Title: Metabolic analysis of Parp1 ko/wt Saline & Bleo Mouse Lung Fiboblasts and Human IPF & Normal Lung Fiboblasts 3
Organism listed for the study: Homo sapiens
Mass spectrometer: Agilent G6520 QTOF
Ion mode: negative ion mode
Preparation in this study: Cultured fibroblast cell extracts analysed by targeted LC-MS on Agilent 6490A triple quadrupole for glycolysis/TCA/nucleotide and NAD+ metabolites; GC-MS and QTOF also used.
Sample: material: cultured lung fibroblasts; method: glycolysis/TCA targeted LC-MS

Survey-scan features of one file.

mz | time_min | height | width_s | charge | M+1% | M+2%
263.012 | 12.41 | 1.8e3 | 68 | - | - | -
173.103 | 12.45 | 6.1e3 | 52 | - | - | -
328.984 | 12.46 | 2.4e3 | 19 | - | - | -
256.235 | 12.48 | 2.2e3 | 449 | - | - | -
304.938 | 12.48 | 2.1e3 | 84 | - | - | -
176.983 | 12.50 | 4.4e3 | 153 | - | - | -
386.941 | 12.51 | 1.8e3 | 65 | - | - | -
246.980 | 12.56 | 3.5e3 | 81 | - | - | -
222.935 | 12.56 | 1.9e3 | 64 | - | - | -
410.985 | 12.58 | 2.1e3 | 58 | - | - | -
345.013 | 12.60 | 3.3e3 | 68 | - | - | -
328.983 | 12.60 | 2.5e3 | 68 | - | - | -
59.014 | 12.61 | 2.2e4 | 100 | - | - | -
255.107 | 12.61 | 1.9e3 | 46 | - | - | -
181.008 | 12.68 | 2.6e3 | 105 | - | - | -
362.978 | 12.70 | 2.6e3 | 61 | 1 | 15 | -
320.970 | 12.70 | 2.1e3 | 67 | - | - | -
141.016 | 12.73 | 1.0e5 | 100 | 1 | 5 | -
387.024 | 12.73 | 5.2e3 | 61 | - | - | -
223.019 | 12.75 | 7.3e3 | 74 | - | - | -
118.969 | 12.75 | 3.6e3 | 82 | - | - | -
92.927 | 12.76 | 2.4e3 | 156 | - | - | -
232.923 | 12.78 | 1.7e3 | 61 | - | - | -
981.018 | 12.83 | 2.1e5 | 1112 | 1 | 18 | -
959.994 | 12.83 | 2.2e3 | 4 | - | - | -
469.025 | 12.83 | 1.8e3 | 51 | - | - | -
116.971 | 12.86 | 1.0e4 | 87 | - | - | -
195.051 | 12.90 | 2.6e3 | 34 | - | - | -
94.924 | 12.98 | 1.7e3 | 98 | - | - | -
273.628 | 13.33 | 1.8e3 | 22 | - | - | -
151.026 | 13.36 | 4.5e3 | 21 | 1 | 12 | -
273.126 | 13.40 | 5.9e3 | 21 | - | - | -
152.938 | 13.60 | 2.2e3 | 101 | - | - | -
227.101 | 13.75 | 1.9e3 | 27 | - | - | -
246.979 | 13.76 | 1.9e3 | 22 | - | - | -
145.097 | 13.81 | 8.9e3 | 50 | 1 | 9 | -
203.055 | 13.83 | 1.7e3 | 34 | - | - | -
227.100 | 14.00 | 1.8e3 | 19 | - | - | -
154.944 | 14.10 | 2.0e3 | 173 | - | - | -
706.993 | 14.10 | 1.9e3 | 224 | - | - | -
172.957 | 14.16 | 3.4e3 | 171 | 1 | 19 | -
232.923 | 14.38 | 2.3e3 | 41 | - | - | -
167.020 | 14.38 | 2.3e3 | 18 | - | - | -
189.988 | 14.48 | 3.6e3 | 13 | - | - | -
154.011 | 14.50 | 4.3e3 | 14 | - | - | -
211.969 | 14.50 | 2.7e3 | 12 | - | - | -
249.033 | 14.50 | 2.1e3 | 13 | - | - | -
247.040 | 14.51 | 3.9e3 | 33 | - | - | -
287.048 | 14.51 | 2.3e3 | 11 | - | - | -
132.029 | 14.53 | 3.4e4 | 17 | 1 | 5 | -
323.045 | 14.58 | 2.1e3 | 12 | 1 | 12 | -
301.064 | 14.61 | 7.5e3 | 11 | 1 | 12 | -
1030.011 | 14.66 | 5.3e3 | 372 | - | - | -
959.996 | 14.66 | 2.8e3 | 7 | - | - | -
227.983 | 14.66 | 2.1e3 | 31 | - | - | -
250.029 | 14.68 | 1.8e3 | 27 | - | - | -
417.003 | 14.68 | 1.7e3 | 19 | - | - | -
706.990 | 14.68 | 1.7e3 | 18 | - | - | -
225.985 | 14.70 | 5.7e3 | 33 | - | - | -
250.033 | 14.71 | 1.7e3 | 15 | - | - | -
540.052 | 14.73 | 1.3e4 | 18 | - | - | -
853.117 | 14.73 | 2.7e3 | 14 | - | - | -
168.027 | 14.75 | 2.7e4 | 24 | - | - | -
359.043 | 14.76 | 9.3e3 | 20 | 1 | 15 | -
528.078 | 14.76 | 2.5e3 | 16 | 1 | 28 | -
146.045 | 14.78 | 3.8e5 | 19 | 1 | 6 | 1
315.080 | 14.78 | 4.6e4 | 17 | 1 | 12 | 3
128.034 | 14.80 | 4.1e4 | 19 | 1 | 7 | 1
337.061 | 14.80 | 1.7e4 | 17 | 1 | 13 | 3
204.004 | 14.80 | 1.6e4 | 27 | - | - | -
662.099 | 14.80 | 6.3e3 | 17 | 1 | 29 | 8
720.059 | 14.80 | 3.4e3 | 19 | - | - | -
831.134 | 14.80 | 2.7e3 | 16 | - | - | -
541.054 | 14.80 | 2.5e3 | 20 | - | - | -
102.055 | 14.81 | 4.4e3 | 17 | - | - | -
228.047 | 14.81 | 3.4e3 | 20 | - | - | -
331.053 | 14.81 | 2.0e3 | 18 | - | - | -
206.001 | 14.83 | 6.2e3 | 26 | - | - | -
169.029 | 14.83 | 1.7e3 | 27 | - | - | -
160.060 | 15.05 | 2.0e3 | 15 | - | - | -
221.059 | 15.08 | 3.7e3 | 16 | 1 | 14 | -
242.079 | 15.23 | 3.7e3 | 21 | - | - | -
218.034 | 15.25 | 2.3e3 | 21 | - | - | -
959.986 | 15.26 | 2.3e3 | 18 | - | - | -
168.041 | 15.28 | 8.3e3 | 18 | 1 | 8 | -
286.911 | 15.61 | 2.6e3 | 70 | - | - | -
247.040 | 15.65 | 6.6e3 | 87 | 1 | 16 | -
959.994 | 15.70 | 3.1e3 | 12 | 1 | 25 | -
984.002 | 15.70 | 1.7e3 | 33 | - | - | -
445.051 | 15.81 | 2.6e3 | 15 | - | - | -
140.011 | 15.86 | 2.1e4 | 15 | - | - | -
288.119 | 15.86 | 3.7e3 | 13 | - | - | -
197.970 | 15.86 | 3.3e3 | 15 | - | - | -
274.104 | 15.88 | 4.5e3 | 12 | - | - | -
78.959 | 15.88 | 3.2e3 | 14 | - | - | -
217.993 | 15.88 | 1.7e3 | 16 | - | - | -
304.113 | 15.96 | 2.3e3 | 14 | - | - | -
249.035 | 16.01 | 3.0e3 | 86 | - | - | -
208.934 | 16.25 | 4.3e3 | 71 | 1 | 14 | 50
134.893 | 16.28 | 1.7e3 | 145 | - | - | -
232.924 | 16.30 | 4.2e3 | 81 | - | - | -
959.992 | 16.38 | 2.2e3 | 16 | - | - | -
328.057 | 16.48 | 2.8e4 | 20 | 1 | 14 | -
143.046 | 16.48 | 3.7e3 | 17 | - | - | -
228.098 | 16.48 | 2.2e3 | 18 | - | - | -
273.091 | 16.48 | 2.1e3 | 17 | - | - | -
306.076 | 16.50 | 3.6e5 | 17 | 1 | 13 | 6
344.031 | 16.50 | 8.1e3 | 21 | 1 | 18 | -
386.015 | 16.50 | 2.9e3 | 21 | - | - | -
651.114 | 16.51 | 3.2e3 | 14 | 1 | 31 | 31
288.067 | 16.51 | 2.4e3 | 16 | - | - | -
272.088 | 16.53 | 1.4e4 | 18 | - | - | -
635.140 | 16.53 | 1.1e4 | 14 | 1 | 28 | -
657.122 | 16.53 | 3.1e3 | 15 | 1 | 32 | 20
254.077 | 16.53 | 2.1e3 | 14 | 1 | 26 | -
330.055 | 16.53 | 2.0e3 | 14 | - | - | -
673.096 | 16.55 | 2.0e3 | 15 | 1 | 28 | 28
401.989 | 16.58 | 1.9e3 | 23 | 1 | 24 | -
295.042 | 16.66 | 3.9e3 | 11 | 1 | 22 | -
641.208 | 16.70 | 2.5e3 | 16 | 1 | 43 | -
667.189 | 16.73 | 2.1e3 | 15 | - | - | -
328.113 | 16.78 | 6.0e4 | 13 | 1 | 15 | 4
217.082 | 16.78 | 1.9e3 | 15 | - | - | -
249.031 | 16.78 | 1.8e3 | 22 | - | - | -
203.068 | 16.80 | 2.6e3 | 14 | - | - | -
245.114 | 16.80 | 1.7e3 | 14 | - | - | -
526.163 | 16.83 | 2.6e4 | 14 | 1 | 35 | 12
261.070 | 16.83 | 2.9e3 | 8 | - | - | -
203.065 | 16.85 | 2.6e3 | 12 | - | - | -
188.055 | 16.86 | 5.7e3 | 10 | - | - | -
231.066 | 16.86 | 2.8e3 | 5 | - | - | -
192.023 | 16.86 | 2.1e3 | 7 | - | - | -
210.028 | 16.88 | 1.2e4 | 13 | - | - | -
232.010 | 16.88 | 3.5e3 | 16 | - | - | -
333.092 | 16.88 | 2.3e3 | 8 | - | - | -
351.100 | 16.88 | 1.7e3 | 14 | 1 | 27 | -
174.041 | 16.90 | 6.3e3 | 11 | - | - | -
421.062 | 16.90 | 3.1e3 | 11 | 1 | 14 | -
218.067 | 16.90 | 2.6e3 | 10 | - | - | -
307.110 | 16.91 | 4.4e4 | 14 | 1 | 19 | 9
229.134 | 16.91 | 8.5e3 | 13 | 1 | 19 | -
78.958 | 16.91 | 3.7e3 | 16 | - | - | -
289.101 | 16.95 | 8.7e3 | 14 | 1 | 22 | 11
154.945 | 16.95 | 2.6e3 | 65 | - | - | -
333.089 | 16.95 | 2.3e3 | 16 | - | - | -
328.057 | 16.96 | 2.4e3 | 13 | - | - | -
613.138 | 17.00 | 2.6e3 | 15 | 1 | 25 | -
161.045 | 17.00 | 1.9e3 | 12 | - | - | -
236.990 | 17.00 | 1.7e3 | 7 | - | - | -
147.029 | 17.01 | 2.7e3 | 13 | - | - | -
187.096 | 17.01 | 2.1e3 | 18 | - | - | -
117.018 | 17.05 | 5.0e3 | 12 | - | - | -
133.013 | 17.08 | 5.4e4 | 15 | 1 | 5 | -
115.003 | 17.08 | 1.2e4 | 15 | 1 | 5 | -
300.048 | 17.10 | 3.2e3 | 21 | 1 | 18 | -
71.014 | 17.11 | 2.3e3 | 15 | - | - | -
536.067 | 17.11 | 1.8e3 | 8 | - | - | -
199.000 | 17.13 | 2.3e3 | 19 | - | - | -
112.040 | 17.15 | 4.3e3 | 16 | - | - | -
230.013 | 17.16 | 1.7e3 | 9 | - | - | -
286.970 | 17.18 | 2.6e3 | 12 | - | - | -
229.011 | 17.20 | 2.8e4 | 14 | 1 | 7 | 4
236.987 | 17.20 | 2.5e3 | 22 | - | - | -
190.017 | 17.20 | 1.7e3 | 12 | - | - | -
198.996 | 17.21 | 1.9e3 | 13 | - | - | -
171.006 | 17.23 | 7.5e3 | 13 | - | - | -
138.979 | 17.23 | 3.2e3 | 16 | - | - | -
96.968 | 17.25 | 7.0e3 | 21 | - | - | -
459.030 | 17.25 | 2.4e3 | 12 | 1 | 16 | -
495.059 | 17.25 | 1.8e3 | 10 | - | - | -
306.989 | 17.26 | 2.2e3 | 10 | - | - | -
583.068 | 17.28 | 2.0e3 | 8 | 1 | 28 | -
353.048 | 17.30 | 8.6e4 | 13 | 1 | 20 | 7
265.041 | 17.30 | 2.1e4 | 15 | - | - | -
289.032 | 17.30 | 3.7e3 | 15 | - | - | -
154.948 | 17.30 | 2.4e3 | 31 | - | - | -
259.021 | 17.31 | 1.7e4 | 17 | - | - | -
326.977 | 17.31 | 6.2e3 | 11 | - | - | -
363.009 | 17.33 | 4.5e3 | 7 | - | - | -
216.909 | 17.35 | 2.0e3 | 12 | - | - | -
174.939 | 17.36 | 3.2e3 | 8 | - | - | -
356.988 | 17.38 | 3.6e3 | 11 | 1 | 11 | -
300.041 | 17.38 | 2.1e3 | 8 | - | - | -
726.021 | 17.38 | 1.7e3 | 13 | - | - | -
644.028 | 17.40 | 3.8e3 | 17 | - | - | -
606.072 | 17.43 | 9.2e4 | 14 | 1 | 21 | 6
302.532 | 17.43 | 4.6e3 | 17 | 2 | 24 | -
252.914 | 17.43 | 2.5e3 | 12 | - | - | -
628.054 | 17.45 | 7.1e3 | 17 | - | - | -
322.043 | 17.45 | 3.1e3 | 14 | - | - | -
563.067 | 17.45 | 2.5e3 | 16 | 1 | 30 | -
431.054 | 17.45 | 2.0e3 | 9 | - | - | -
565.045 | 17.48 | 3.3e4 | 13 | 1 | 17 | 5
664.115 | 17.50 | 1.5e4 | 14 | 1 | 29 | 8
602.999 | 17.50 | 2.6e3 | 12 | - | - | -
587.027 | 17.51 | 3.5e3 | 13 | 1 | 18 | -
333.090 | 17.53 | 6.9e3 | 11 | 1 | 22 | 8
184.001 | 17.53 | 2.2e3 | 14 | - | - | -
686.092 | 17.53 | 2.0e3 | 14 | - | - | -
255.113 | 17.55 | 7.5e3 | 10 | 1 | 20 | -
425.079 | 17.56 | 4.4e3 | 14 | - | - | -
347.057 | 17.58 | 3.4e3 | 16 | 1 | 23 | -
346.054 | 17.63 | 2.5e4 | 14 | - | - | -
323.027 | 17.65 | 1.0e4 | 14 | 1 | 16 | 9
165.018 | 17.65 | 3.3e3 | 14 | - | - | -
121.029 | 17.65 | 3.2e3 | 16 | 1 | 17 | -
404.012 | 17.65 | 2.0e3 | 7 | - | - | -
249.035 | 17.70 | 1.9e3 | 19 | - | - | -
232.923 | 17.76 | 3.5e3 | 14 | - | - | -
154.941 | 17.86 | 3.7e3 | 19 | - | - | -
980.016 | 17.88 | 9.5e5 | 1251 | - | - | -
194.944 | 17.88 | 1.8e3 | 14 | - | - | -
959.983 | 17.88 | 1.8e3 | 16 | - | - | -
176.938 | 17.90 | 2.4e3 | 15 | - | - | -
216.927 | 17.91 | 2.6e3 | 16 | - | - | -
234.914 | 17.91 | 2.4e3 | 16 | - | - | -
174.946 | 17.93 | 1.1e4 | 23 | - | - | -
232.923 | 18.05 | 4.3e3 | 71 | - | - | -
588.073 | 18.05 | 1.9e3 | 13 | - | - | -
229.010 | 18.06 | 1.7e3 | 19 | - | - | -
249.035 | 18.28 | 2.1e3 | 15 | - | - | -
134.892 | 18.33 | 1.5e4 | 16 | 1 | 12 | 35
633.125 | 18.33 | 1.7e3 | 16 | 1 | 30 | -
194.905 | 18.35 | 4.4e3 | 16 | - | - | -
611.143 | 18.36 | 1.1e4 | 15 | 1 | 30 | 17
305.066 | 18.36 | 2.2e3 | 11 | - | - | -
649.098 | 18.40 | 2.1e3 | 16 | - | - | -
362.049 | 18.48 | 4.8e3 | 14 | 1 | 17 | -
194.907 | 18.48 | 2.0e3 | 6 | - | - | -
134.864 | 18.51 | 5.9e3 | 32 | - | - | -
249.036 | 18.55 | 2.0e3 | 40 | - | - | -
457.155 | 18.63 | 1.8e4 | 15 | 1 | 23 | 6
174.949 | 18.66 | 2.1e3 | 10 | - | - | -
1042.041 | 18.75 | 2.2e3 | 16 | - | - | -
208.934 | 18.81 | 4.4e3 | 71 | - | - | -
247.041 | 18.83 | 5.0e3 | 56 | - | - | -
210.929 | 18.83 | 2.3e3 | 72 | - | - | -
347.040 | 18.88 | 2.2e3 | 16 | - | - | -
343.072 | 18.90 | 2.9e3 | 19 | - | - | -
134.868 | 18.98 | 5.9e3 | 10 | - | - | -
247.040 | 19.01 | 4.4e3 | 13 | - | - | -
286.911 | 19.03 | 2.3e3 | 71 | - | - | -
297.000 | 19.05 | 1.9e3 | 11 | - | - | -
312.972 | 19.06 | 3.7e3 | 14 | - | - | -
157.122 | 19.08 | 1.9e3 | 82 | - | - | -
296.997 | 19.10 | 2.1e3 | 14 | - | - | -
275.016 | 19.11 | 1.8e4 | 14 | 1 | 9 | 3
271.999 | 19.25 | 3.5e3 | 15 | - | - | -
294.992 | 19.30 | 3.6e3 | 22 | - | - | -
191.019 | 19.31 | 1.1e5 | 19 | 1 | 7 | -
197.039 | 19.31 | 5.1e4 | 18 | - | - | -
111.008 | 19.31 | 5.8e3 | 19 | 1 | 14 | -
116.025 | 19.33 | 6.1e3 | 19 | - | - | -
301.013 | 19.33 | 1.8e3 | 18 | - | - | -
173.006 | 19.38 | 3.8e3 | 22 | - | - | -
184.985 | 19.41 | 8.1e3 | 16 | - | - | -
256.236 | 19.41 | 1.7e3 | 138 | - | - | -
129.019 | 19.43 | 3.9e3 | 19 | - | - | -
222.940 | 19.43 | 2.8e3 | 14 | - | - | -
206.967 | 19.46 | 1.8e3 | 11 | - | - | -
579.024 | 19.48 | 5.4e3 | 16 | - | - | -
616.981 | 19.48 | 1.8e3 | 14 | - | - | -
402.009 | 19.66 | 5.2e3 | 14 | - | - | -
170.832 | 19.68 | 2.1e3 | 63 | - | - | -
286.913 | 19.68 | 1.9e3 | 15 | - | - | -
249.035 | 19.71 | 1.7e3 | 20 | - | - | -
134.866 | 19.73 | 7.5e3 | 86 | - | - | -
136.863 | 19.76 | 3.0e3 | 111 | - | - | -
132.867 | 19.83 | 6.5e3 | 129 | - | - | -
172.830 | 19.86 | 1.7e3 | 67 | - | - | -
210.926 | 19.90 | 2.3e3 | 24 | - | - | -
249.033 | 19.90 | 1.9e3 | 14 | - | - | -
306.073 | 20.01 | 1.6e3 | 8 | - | - | -
440.949 | 20.03 | 2.8e3 | 16 | - | - | -
426.020 | 20.05 | 3.9e4 | 15 | 1 | 14 | -
402.993 | 20.05 | 1.3e4 | 16 | - | - | -
441.038 | 20.05 | 5.2e3 | 16 | - | - | -
448.002 | 20.05 | 2.4e3 | 14 | - | - | -
463.975 | 20.06 | 7.2e3 | 15 | 1 | 16 | -
440.130 | 20.11 | 4.0e3 | 17 | - | - | -
286.911 | 20.15 | 2.5e3 | 46 | - | - | -
132.936 | 20.16 | 1.8e3 | 151 | - | - | -
286.908 | 20.30 | 2.2e3 | 12 | - | - | -
174.955 | 20.31 | 1.8e3 | 63 | - | - | -
170.832 | 20.40 | 1.7e3 | 53 | - | - | -
959.986 | 20.43 | 1.8e3 | 39 | - | - | -
368.997 | 20.48 | 2.6e3 | 15 | - | - | -
302.050 | 20.51 | 1.3e4 | 15 | - | - | -
320.061 | 20.53 | 2.1e4 | 15 | 1 | 14 | 4
358.016 | 20.55 | 3.7e3 | 16 | 1 | 15 | 12
360.969 | 20.56 | 3.2e3 | 21 | - | - | -
240.050 | 20.56 | 3.1e3 | 16 | - | - | -
303.054 | 20.56 | 1.8e3 | 16 | - | - | -
376.943 | 20.58 | 1.0e4 | 16 | - | - | -
338.987 | 20.60 | 3.6e4 | 16 | 1 | 8 | 4
479.970 | 20.85 | 2.0e3 | 16 | - | - | -
442.015 | 20.88 | 1.0e4 | 15 | 1 | 15 | 5
136.935 | 20.96 | 2.1e3 | 117 | - | - | -
959.995 | 21.03 | 2.8e3 | 4 | 1 | 18 | -
248.971 | 21.03 | 1.9e3 | 77 | - | - | -
191.019 | 21.10 | 1.9e3 | 7 | - | - | -
519.930 | 21.45 | 2.8e3 | 16 | - | - | -
481.975 | 21.48 | 1.0e4 | 14 | 1 | 13 | 6
402.008 | 21.48 | 2.8e3 | 12 | - | - | -
173.955 | 21.61 | 1.8e3 | 8 | - | - | -
283.263 | 21.63 | 3.1e3 | 168 | 1 | 31 | -
558.872 | 21.78 | 2.1e3 | 16 | - | - | -
542.899 | 21.78 | 2.0e3 | 14 | - | - | -
482.959 | 21.80 | 3.0e4 | 16 | 1 | 12 | 4
520.915 | 21.80 | 7.8e3 | 16 | 1 | 15 | 13
504.942 | 21.80 | 2.4e3 | 17 | - | - | -
402.993 | 21.83 | 6.9e3 | 16 | 1 | 17 | -
896.017 | 21.83 | 2.3e3 | 6 | 1 | 26 | -
306.075 | 21.91 | 2.8e3 | 23 | 1 | 18 | -
507.991 | 21.93 | 3.3e3 | 15 | 1 | 20 | -
544.944 | 21.93 | 3.1e3 | 18 | - | - | -
959.994 | 21.95 | 3.3e3 | 4 | - | - | -
565.930 | 21.95 | 3.3e3 | 18 | 1 | 21 | -
785.977 | 21.95 | 2.6e3 | 5 | - | - | -
191.019 | 21.96 | 2.6e3 | 70 | - | - | -
545.943 | 21.96 | 2.5e3 | 19 | 1 | 21 | 43
505.986 | 21.98 | 9.2e4 | 16 | 1 | 14 | -
426.020 | 21.98 | 1.6e4 | 18 | 1 | 15 | 5
516.019 | 21.98 | 1.7e3 | 18 | - | - | -
543.942 | 22.00 | 2.2e4 | 18 | - | - | -
527.967 | 22.00 | 6.9e3 | 16 | - | - | -
581.902 | 22.03 | 3.3e3 | 19 | 1 | 25 | -
174.954 | 22.15 | 1.8e3 | 8 | - | - | -
336.898 | 22.40 | 1.7e3 | 48 | - | - | -
232.923 | 22.51 | 6.8e3 | 418 | - | - | -
330.915 | 22.55 | 1.9e3 | 111 | - | - | -
249.036 | 22.56 | 1.7e3 | 42 | - | - | -
881.023 | 22.58 | 2.8e3 | 187 | - | - | -
258.920 | 22.63 | 3.6e3 | 96 | - | - | -
174.955 | 22.78 | 2.5e3 | 166 | - | - | -
543.960 | 22.78 | 1.9e3 | 17 | - | - | -
442.015 | 22.80 | 4.5e3 | 18 | - | - | -
559.937 | 22.80 | 3.9e3 | 17 | - | - | -
521.981 | 22.83 | 1.7e4 | 17 | 1 | 14 | 5
286.911 | 22.93 | 3.2e3 | 78 | - | - | -
959.985 | 22.96 | 2.3e3 | 6 | - | - | -
249.036 | 23.05 | 1.7e3 | 53 | - | - | -
908.051 | 23.13 | 2.1e3 | 260 | 1 | 20 | -
336.897 | 23.21 | 1.7e3 | 50 | - | - | -
286.913 | 23.35 | 2.8e3 | 4 | - | - | -
210.929 | 23.53 | 4.2e3 | 96 | - | - | -
312.907 | 23.83 | 1.7e3 | 115 | 1 | 32 | -
312.905 | 24.06 | 1.7e3 | 7 | - | - | -
330.916 | 24.11 | 2.0e3 | 79 | - | - | -
283.263 | 24.46 | 2.8e3 | 143 | - | - | -
336.897 | 24.59 | 2.1e3 | 187 | - | - | -
173.957 | 24.63 | 2.6e3 | 300 | - | - | -
249.037 | 25.04 | 1.8e3 | 40 | - | - | -
880.020 | 25.76 | 1.2e4 | 244 | - | - | -
210.929 | 25.96 | 4.0e3 | 146 | - | - | -
208.933 | 26.09 | 8.4e3 | 298 | - | - | -
286.911 | 26.09 | 3.2e3 | 202 | - | - | -
258.920 | 26.13 | 4.4e3 | 230 | - | - | -
312.907 | 26.16 | 2.3e3 | 147 | - | - | -
330.916 | 26.23 | 2.3e3 | 144 | 1 | 30 | -
174.955 | 26.33 | 2.8e3 | 130 | - | - | -
210.930 | 26.36 | 3.8e3 | 58 | 1 | 17 | -
1062.017 | 26.54 | 3.0e3 | 260 | 1 | 29 | -
136.936 | 26.59 | 3.0e3 | 341 | - | - | -
1033.986 | 26.71 | 3.1e3 | 161 | - | - | -
172.957 | 26.78 | 2.3e4 | 405 | - | - | -
154.946 | 26.81 | 1.1e4 | 372 | - | - | -
285.100 | 26.84 | 1.7e3 | 30 | - | - | -
249.035 | 27.03 | 1.7e3 | 8 | - | - | -
235.181 | 27.09 | 2.5e3 | 61 | - | - | -
281.248 | 27.11 | 1.8e3 | 25 | - | - | -
241.216 | 27.16 | 2.0e3 | 270 | - | - | -
293.178 | 27.21 | 2.0e3 | 75 | - | - | -
311.168 | 27.23 | 6.2e3 | 49 | 1 | 22 | 8
256.236 | 27.23 | 5.4e3 | 45 | 1 | 15 | -
959.999 | 27.46 | 2.2e3 | 8 | - | - | -
249.036 | 27.63 | 3.6e3 | 18 | - | - | -
286.911 | 28.01 | 2.2e3 | 86 | - | - | -
285.099 | 28.13 | 2.8e3 | 109 | - | - | -
235.180 | 28.29 | 2.0e3 | 83 | - | - | -
959.977 | 28.38 | 1.8e3 | 10 | - | - | -
959.979 | 28.78 | 1.8e3 | 29 | - | - | -
286.911 | 29.11 | 1.9e3 | 57 | - | - | -
194.906 | 29.16 | 1.8e3 | 71 | - | - | -
285.097 | 29.24 | 2.2e3 | 9 | - | - | -
176.044 | 29.41 | 1.8e3 | 119 | - | - | -
258.918 | 29.43 | 1.9e3 | 11 | - | - | -
227.201 | 29.68 | 1.8e3 | 65 | - | - | -
959.979 | 29.88 | 2.6e3 | 41 | - | - | -
171.137 | 29.88 | 1.7e3 | 110 | - | - | -
261.057 | 29.99 | 3.2e3 | 159 | - | - | -
232.923 | 30.03 | 2.4e3 | 115 | - | - | -
194.904 | 30.03 | 1.8e3 | 9 | - | - | -
232.926 | 30.26 | 2.5e3 | 6 | - | - | -
959.979 | 30.54 | 2.6e3 | 40 | - | - | -
706.993 | 30.54 | 2.3e3 | 407 | - | - | -
605.996 | 30.54 | 1.8e3 | 267 | - | - | -
755.983 | 30.54 | 1.7e3 | 112 | - | - | -
194.905 | 30.79 | 1.9e3 | 84 | - | - | -
210.932 | 31.21 | 1.8e3 | 18 | - | - | -
